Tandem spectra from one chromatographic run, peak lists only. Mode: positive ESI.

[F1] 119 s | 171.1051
mass/charge;Height
95.052;11
109.031;16
110.012;11
110.033;13
111.007;16
112.049;14
113.963;13
115.081;13
118.920;11
119.082;12
123.075;11
125.060;19
126.032;21
136.058;13
137.978;11
141.055;100
141.095;12
142.096;15
152.950;12
155.102;11
156.136;13
169.049;72

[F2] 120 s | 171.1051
mass/charge;Height
95.088;14
99.046;14
99.072;16
101.019;17
107.085;17
109.068;14
110.041;20
111.005;15
111.048;18
113.966;14
125.052;17
127.060;15
132.954;16
140.875;20
141.055;55
141.095;16
142.055;29
144.103;16
147.047;14
148.987;16
155.109;17
169.050;100

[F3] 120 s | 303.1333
mass/charge;Height
94.043;19
95.052;7
105.034;7
109.073;7
122.037;14
136.920;7
137.060;100
139.066;7
139.104;7
147.044;14
151.077;7
163.073;12
169.066;7
180.073;8
181.067;8
192.090;7
204.086;8
235.121;8
237.095;8
259.094;7
271.189;7
285.282;14

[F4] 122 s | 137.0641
mass/charge;Height
94.041;65
112.050;43
115.007;27
120.048;38
121.048;48
122.035;100
125.830;33
133.048;37
135.110;35

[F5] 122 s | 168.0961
mass/charge;Height
106.041;6
106.933;7
109.026;6
111.006;7
117.092;13
118.097;5
122.034;6
126.032;16
126.062;6
128.021;6
131.105;8
139.076;11
139.978;11
141.053;18
142.053;11
144.003;5
148.073;7
149.117;100
150.118;5
151.038;7
151.960;5
165.101;7

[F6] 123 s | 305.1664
mass/charge;Height
94.041;14
107.052;4
108.048;4
122.036;23
123.037;4
124.043;4
131.069;4
137.036;4
137.060;100
138.062;13
139.069;4
153.072;4
154.073;6
177.055;4
179.083;4
181.058;4
190.108;4
213.092;6
219.967;4
262.150;4
267.194;4
273.110;4

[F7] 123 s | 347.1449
mass/charge;Height
110.035;8
110.071;6
125.061;25
127.037;6
137.059;6
138.035;6
139.039;22
145.045;6
153.055;18
154.061;9
155.039;9
155.064;14
165.086;6
175.916;6
185.081;100
186.084;14
187.083;9
215.068;9
221.051;6
235.048;6
329.173;11
347.142;9

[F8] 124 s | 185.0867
mass/charge;Height
97.969;16
109.104;9
111.046;7
112.047;7
123.082;14
125.061;30
125.991;6
126.064;8
137.094;7
139.075;10
141.059;6
141.959;9
145.927;9
147.078;9
149.099;6
153.055;100
154.062;31
159.968;10
163.939;6
167.110;7
170.058;6
183.064;7

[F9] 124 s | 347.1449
mass/charge;Height
110.034;8
125.058;39
129.026;5
134.043;5
136.999;5
139.038;18
153.054;15
154.062;17
155.032;8
163.000;6
171.099;7
171.792;5
185.081;100
186.086;9
191.105;8
196.048;6
215.102;8
271.943;6
280.169;6
301.101;6
345.203;8
347.141;7

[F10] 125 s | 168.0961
mass/charge;Height
99.080;8
105.977;7
109.030;8
110.031;8
110.110;9
111.006;7
112.045;7
117.089;13
122.067;7
126.034;8
129.033;8
131.106;29
139.078;9
140.948;7
141.054;22
141.090;8
149.117;100
150.121;29
151.043;9
153.043;8
159.069;12
166.117;8

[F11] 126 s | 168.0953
mass/charge;Height
100.979;6
105.033;6
107.085;5
109.065;10
112.043;7
117.091;10
118.095;5
119.104;6
125.060;6
125.982;10
129.029;6
131.060;7
131.107;15
134.029;5
135.042;5
139.072;9
141.056;6
147.057;7
149.117;100
150.059;5
150.124;7
166.142;6

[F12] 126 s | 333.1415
mass/charge;Height
105.033;28
106.044;18
109.105;9
115.085;9
123.041;15
137.061;44
138.062;12
141.067;8
144.060;9
149.059;100
150.061;8
154.076;9
167.072;41
168.070;8
173.120;8
191.066;8
200.011;9
205.087;9
220.035;8
272.104;8
294.076;8
295.688;10

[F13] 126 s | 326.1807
mass/charge;Height
108.077;3
109.076;4
110.071;6
111.057;4
120.080;4
156.077;4
190.073;3
209.087;4
251.098;5
265.155;9
266.155;5
267.060;3
280.166;100
281.168;15
282.180;9
285.273;6
300.122;3
309.158;3

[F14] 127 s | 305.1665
mass/charge;Height
94.042;10
122.036;18
137.060;100
138.064;7
141.064;6
205.093;4
213.094;5
273.106;5
285.106;4

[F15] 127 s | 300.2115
mass/charge;Height
94.041;9
107.050;6
109.107;6
115.057;5
122.034;11
122.056;5
133.086;9
135.044;5
137.059;100
138.139;5
152.061;7
163.033;7
163.074;8
177.113;5
197.128;14
210.072;6
257.247;6
258.254;11
263.094;5
268.071;8
281.065;6
283.173;14

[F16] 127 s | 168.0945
mass/charge;Height
104.927;10
105.037;22
110.010;11
117.086;19
118.097;12
122.102;12
123.044;18
125.046;10
131.107;38
132.108;10
135.043;14
141.084;12
142.091;13
144.106;11
149.040;10
149.116;100
150.120;16
151.035;10
151.077;13
153.063;10
166.076;12
168.092;44

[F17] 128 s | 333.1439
mass/charge;Height
103.051;8
105.033;20
122.036;8
123.046;15
128.064;7
134.036;7
137.058;30
138.063;8
143.117;7
149.059;100
150.063;22
152.053;7
165.063;8
165.096;7
167.070;36
168.069;11
231.017;7
255.079;7
259.065;8
303.121;10
315.135;8
331.207;8

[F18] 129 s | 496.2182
mass/charge;Height
115.042;10
139.071;12
153.054;26
154.060;28
175.063;11
185.081;100
186.026;11
186.084;14
194.061;14
227.092;24
240.993;11
281.103;13
283.112;16
311.109;11
317.118;32
319.059;11
321.135;10
333.132;10
337.102;12
347.137;20
451.474;12
493.176;15

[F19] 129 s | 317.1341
mass/charge;Height
105.033;41
106.035;13
107.050;10
134.938;8
149.061;100
150.062;22
151.064;11
163.036;10
171.098;64
172.107;10
176.047;9
177.058;9
185.082;16
194.057;11
197.085;17
204.054;8
209.083;22
227.086;14
263.091;28
281.099;14
299.115;10
315.156;9

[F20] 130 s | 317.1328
mass/charge;Height
105.033;21
123.043;9
149.059;100
150.064;16
152.066;6
167.074;11
171.099;59
185.082;8
194.058;17
197.081;25
198.085;8
203.067;8
209.081;35
210.083;12
219.102;11
227.090;16
235.095;11
251.092;21
263.090;23
264.091;9
281.102;9
299.109;7

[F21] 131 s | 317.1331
mass/charge;Height
105.034;42
133.032;13
137.062;14
149.059;100
150.061;22
152.049;12
155.064;16
164.048;12
167.069;22
170.057;12
173.064;13
178.062;20
182.060;15
194.057;25
197.079;24
209.080;35
227.092;22
235.097;18
251.090;28
263.093;21
281.104;33
299.105;13

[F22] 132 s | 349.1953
mass/charge;Height
109.028;14
110.037;27
111.036;14
124.010;15
125.059;38
127.041;19
138.039;15
139.039;29
147.076;15
151.097;22
153.055;23
185.081;100
186.087;39
211.077;20
221.098;13
223.051;14
257.097;23
277.076;13
309.152;14
311.120;14
312.116;15
331.182;18

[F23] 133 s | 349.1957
mass/charge;Height
100.076;13
111.047;25
116.036;15
123.043;14
123.835;13
127.038;13
132.052;13
139.040;24
153.056;48
153.132;13
154.062;29
185.082;100
186.082;65
188.112;12
189.139;12
211.076;15
221.077;12
235.136;13
249.073;12
268.175;13
327.189;13
331.182;17

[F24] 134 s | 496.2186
mass/charge;Height
115.039;6
125.058;16
133.050;12
134.055;7
153.054;11
178.061;5
185.081;100
186.083;17
194.060;6
195.060;7
197.080;13
209.080;37
227.091;24
228.093;7
251.086;10
251.119;8
281.100;23
299.112;13
311.109;7
317.123;15
347.140;13
418.665;5

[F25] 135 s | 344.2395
mass/charge;Height
105.033;33
106.036;13
123.045;18
133.084;13
137.064;7
153.058;12
154.062;14
156.138;7
163.075;100
164.075;18
177.115;11
185.081;55
214.050;8
214.118;12
221.141;13
239.144;12
246.144;8
268.104;9
282.189;11
284.100;8
327.201;39
332.149;7

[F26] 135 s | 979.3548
mass/charge;Height
185.081;10
205.141;5
244.027;5
275.070;9
367.151;5
397.209;6
478.209;5
498.158;8
498.677;5
499.210;6
501.156;100
502.165;37
503.170;12
541.673;6
652.187;6
722.059;5
737.212;14
737.734;8
738.204;6
739.226;6
741.843;6
790.224;6

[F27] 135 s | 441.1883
mass/charge;Height
132.100;100
156.079;55
157.119;52
181.051;64
184.095;64
185.084;52
205.083;55
225.075;55
233.078;81
257.096;93
257.139;57
263.091;86
303.087;55
317.663;74
321.153;67
323.091;55
409.689;55
419.186;57
419.902;69
422.105;98
438.192;67
438.954;67

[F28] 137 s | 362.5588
mass/charge;Height
105.035;15
106.036;9
129.099;7
132.072;4
143.118;17
144.121;4
163.075;100
164.078;14
171.113;17
182.091;5
234.996;5
274.190;4
298.196;5
299.203;6
320.177;4
321.153;4
343.151;7
344.172;6
357.259;5
360.091;4
360.191;4
361.050;4

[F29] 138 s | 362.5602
mass/charge;Height
105.033;19
106.036;8
131.083;5
143.118;15
159.091;6
163.075;100
164.077;16
165.080;6
169.100;6
181.107;6
186.124;6
209.110;6
225.107;6
250.087;6
273.141;7
301.166;6
324.164;8
335.681;6
343.155;10
344.422;8
346.144;6
347.310;11

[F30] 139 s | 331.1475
mass/charge;Height
103.053;7
105.034;27
105.069;8
110.068;7
124.048;7
140.116;8
147.032;13
149.060;100
150.061;13
185.166;10
211.093;7
231.153;7
244.099;9
248.113;8
283.132;7
287.138;7
295.093;7
296.194;8
302.119;9
315.092;7
329.138;11
329.177;8

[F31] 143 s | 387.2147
mass/charge;Height
93.072;8
95.086;9
119.085;12
123.081;13
133.085;30
136.009;10
149.098;15
150.097;10
163.109;13
167.102;8
177.111;37
189.124;27
192.079;8
207.137;100
209.154;13
212.062;9
215.078;8
221.131;12
265.164;11
301.097;8
371.226;64
372.230;14

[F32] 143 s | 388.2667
mass/charge;Height
105.068;7
113.058;6
119.085;12
123.080;6
133.084;18
135.117;6
149.096;11
151.072;6
161.129;11
163.114;7
177.112;16
189.126;13
207.138;67
208.143;16
209.147;8
221.135;10
225.146;8
283.175;6
354.203;8
371.226;100
372.232;18
386.233;11

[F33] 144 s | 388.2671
mass/charge;Height
133.086;30
149.096;7
156.076;4
159.085;4
161.138;6
177.111;38
192.071;4
204.058;4
207.138;15
209.155;6
210.156;5
221.141;9
239.155;4
244.080;4
265.167;5
283.171;5
327.198;11
368.224;4
371.228;100
372.230;12
373.230;12
386.227;4

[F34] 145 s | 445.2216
mass/charge;Height
105.068;4
111.044;6
119.087;3
121.103;3
144.053;3
147.078;5
193.087;4
211.114;4
217.120;5
233.078;3
235.132;3
247.132;25
265.143;100
266.146;17

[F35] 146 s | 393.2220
mass/charge;Height
107.976;52
116.040;54
120.085;43
134.045;52
148.055;46
156.041;43
159.080;52
173.101;46
183.061;50
185.065;59
185.108;46
192.099;50
206.068;46
207.108;54
235.115;48
277.148;46
279.161;48
293.170;54
301.115;48
371.224;52
375.114;100
391.185;78

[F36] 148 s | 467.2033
mass/charge;Height
110.068;64
112.088;58
147.042;64
161.008;67
167.000;58
207.014;69
213.057;58
219.142;67
229.081;58
265.146;69
267.146;86
277.119;58
279.115;61
283.150;100
299.148;75
305.120;67
339.177;67
343.651;75
353.134;72
375.158;72
450.203;64
465.205;72

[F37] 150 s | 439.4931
mass/charge;Height
110.071;9
129.103;8
136.086;5
155.084;5
159.108;5
171.076;10
225.107;5
253.092;13
253.153;6
282.173;11
379.948;6
401.222;7
408.704;6
408.957;6
419.996;6
426.114;7
430.963;6
434.984;6
435.225;11
435.480;6
435.724;6
437.236;100

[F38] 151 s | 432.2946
mass/charge;Height
133.085;27
167.067;3
177.111;21
178.116;5
221.136;15
223.154;3
283.174;10
302.149;3
309.195;4
327.200;4
371.226;9
397.246;4
415.253;100
416.259;22
417.255;3
429.201;3

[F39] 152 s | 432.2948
mass/charge;Height
133.086;60
134.092;6
177.112;36
195.070;4
209.154;4
219.119;6
221.135;15
249.120;4
265.172;6
272.123;3
278.066;4
290.975;4
309.188;6
321.142;4
327.195;12
328.203;4
350.188;3
371.223;9
415.254;100
416.260;35
417.261;11
430.202;6

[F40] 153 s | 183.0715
mass/charge;Height
95.048;14
96.051;6
97.029;10
98.034;6
110.041;6
121.103;7
123.045;100
124.046;23
125.022;12
125.057;6
137.059;6
139.879;6
140.046;31
141.051;15
142.950;6
147.030;6
148.078;6
149.057;6
149.104;6
155.070;47
165.088;9
172.056;9

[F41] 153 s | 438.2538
mass/charge;Height
114.106;62
125.022;62
129.101;65
132.077;59
144.070;70
147.050;68
163.084;62
186.116;68
190.026;73
194.085;65
239.120;68
241.101;65
284.888;65
287.094;68
292.177;62
306.141;62
370.225;57
396.112;62
400.175;65
405.306;59
425.220;76
436.185;100

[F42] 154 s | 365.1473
mass/charge;Height
93.070;15
107.052;16
122.080;14
139.044;15
155.037;14
182.147;16
183.066;18
223.066;18
234.126;100
235.124;21
243.098;26
267.765;16
272.084;20
273.103;16
278.096;16
279.102;17
285.116;14
286.138;19
313.002;16
349.128;16
350.099;27
363.200;57

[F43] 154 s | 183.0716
mass/charge;Height
95.049;14
96.054;3
97.969;7
123.043;100
123.078;5
124.047;5
125.060;9
140.046;35
141.962;4
142.959;4
147.032;3
151.072;3
153.054;11
154.062;4
155.070;65
156.074;8
165.092;4
170.056;6
181.047;4

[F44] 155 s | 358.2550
mass/charge;Height
103.078;11
105.033;43
133.087;17
147.101;20
163.075;100
164.076;13
192.140;6
194.121;7
203.087;6
229.111;9
230.123;6
236.174;6
274.180;6
295.127;6
300.166;6
323.195;9
324.196;6
327.955;6
341.216;27
342.217;8
348.742;6
356.206;11

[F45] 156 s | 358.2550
mass/charge;Height
105.033;27
123.042;9
124.050;7
125.039;7
133.075;6
139.008;7
160.096;6
163.075;100
168.137;6
169.012;7
179.111;11
191.033;6
203.144;6
241.045;7
281.140;6
285.155;7
292.081;6
297.132;6
317.107;7
339.186;6
341.117;6
356.191;7

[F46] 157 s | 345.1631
mass/charge;Height
105.034;44
106.036;5
113.071;4
128.961;4
139.052;4
149.069;4
163.075;100
164.080;13
173.127;5
174.093;5
181.047;10
183.155;5
187.140;7
190.989;5
205.116;4
213.160;5
216.001;5
220.176;4
235.099;5
244.083;5
250.100;4
324.726;5

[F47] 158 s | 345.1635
mass/charge;Height
105.033;53
116.067;11
134.859;8
149.067;8
160.996;8
163.075;100
164.075;17
165.075;8
173.093;22
185.162;8
189.049;8
195.053;8
196.090;10
205.255;9
211.074;10
213.159;11
215.136;9
217.100;16
219.118;8
230.162;12
258.099;9
261.037;8

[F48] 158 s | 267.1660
mass/charge;Height
115.053;11
128.065;8
131.084;8
132.057;7
144.057;7
145.063;8
157.070;9
158.064;6
171.040;11
173.062;10
187.073;12
190.060;9
191.107;12
203.072;8
207.098;18
219.101;10
221.083;7
231.134;7
237.114;10
249.112;100
250.118;21
265.141;39

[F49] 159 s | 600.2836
mass/charge;Height
110.068;7
141.071;7
147.042;3
157.064;4
159.082;10
161.096;4
187.073;8
199.075;3
203.068;4
204.078;4
231.106;3
233.117;4
249.112;100
250.116;24
251.129;9
267.123;35
268.127;6
283.151;4
305.168;4
353.212;4
525.050;3
543.011;3

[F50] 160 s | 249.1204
mass/charge;Height
103.057;68
115.056;45
116.061;68
117.064;45
128.058;71
129.069;95
141.073;100
141.114;40
157.068;58
159.076;40
161.103;45
173.057;74
187.077;40
188.072;44
199.085;60
201.089;42
217.085;42
221.088;44
221.121;76
231.103;55
232.076;53
232.106;40

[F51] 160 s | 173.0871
mass/charge;Height
93.070;9
95.087;9
101.057;41
111.044;100
112.052;15
114.970;9
127.053;12
127.074;31
129.049;12
131.085;10
133.014;10
137.052;9
144.134;14
145.095;12
155.072;70
156.071;12
158.007;9
169.908;11

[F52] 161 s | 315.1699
mass/charge;Height
103.051;11
105.033;38
120.081;20
121.088;15
128.032;8
128.066;8
149.059;100
150.061;11
151.042;8
193.078;8
199.074;8
225.089;18
236.080;36
237.090;18
241.085;11
273.041;14
279.137;32
280.133;13
283.153;9
296.153;8
297.146;13
298.196;9

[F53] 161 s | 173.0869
mass/charge;Height
101.060;20
111.046;100
112.046;18
117.116;7
127.074;7
128.046;11
128.061;7
133.050;8
135.009;10
135.028;8
139.069;7
145.086;9
151.074;8
153.107;8
153.962;7
155.070;57
156.074;21
166.017;7

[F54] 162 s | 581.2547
mass/charge;Height
147.052;5
159.089;6
160.988;5
208.990;6
235.106;5
239.084;6
243.091;7
265.139;5
267.163;5
275.060;5
293.078;6
325.160;5
337.106;9
348.118;6
365.136;100
366.137;36
367.132;12
401.157;6
417.141;5
440.150;5
554.249;5
579.205;8

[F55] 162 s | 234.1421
mass/charge;Height
111.043;13
129.056;5
155.070;15
173.080;46
174.082;5
199.096;11
217.107;100
218.111;12

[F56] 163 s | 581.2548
mass/charge;Height
127.080;5
137.057;5
149.024;5
187.083;6
213.117;7
223.027;5
239.092;11
267.118;5
267.156;12
311.191;5
315.081;5
337.104;19
342.186;5
360.118;6
365.136;100
366.139;42
366.401;5
417.144;5
420.921;5
454.173;6
475.265;6
579.281;8

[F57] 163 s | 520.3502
mass/charge;Height
89.059;3
133.086;30
177.113;27
221.138;10
239.085;4
252.088;4
263.141;4
265.164;9
266.166;4
277.142;5
281.134;4
309.189;8
353.218;9
371.227;6
397.243;4
415.254;6
441.269;4
459.279;7
498.485;5
503.305;100
504.309;24
505.305;4

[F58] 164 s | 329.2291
mass/charge;Height
105.033;55
116.077;30
127.888;20
129.114;21
137.064;20
149.059;100
155.109;42
158.088;31
175.121;44
182.040;20
183.077;20
192.041;20
203.045;20
211.071;20
227.170;20
231.150;19
236.079;20
281.078;21
305.099;21
309.173;21
311.206;34
327.211;31

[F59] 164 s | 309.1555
mass/charge;Height
105.037;29
121.098;28
139.050;100
160.996;28
181.107;29
192.137;41
204.072;28
209.116;30
216.062;28
229.148;30
239.083;44
256.053;35
256.967;32
264.062;32
265.162;28
275.129;28
275.154;48
281.061;29
291.131;42
293.057;29
307.107;30
307.149;43

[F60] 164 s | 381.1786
mass/charge;Height
111.074;23
121.041;33
131.087;20
142.119;18
151.099;22
163.072;20
165.058;18
170.970;23
182.077;18
201.081;21
221.080;23
231.141;18
233.107;20
250.084;18
251.085;19
267.112;18
281.181;18
288.065;18
312.088;18
334.654;21
363.157;100
364.162;30

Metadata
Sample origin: Homo sapiens
Acquired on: maXis
This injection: material: skin swab
Data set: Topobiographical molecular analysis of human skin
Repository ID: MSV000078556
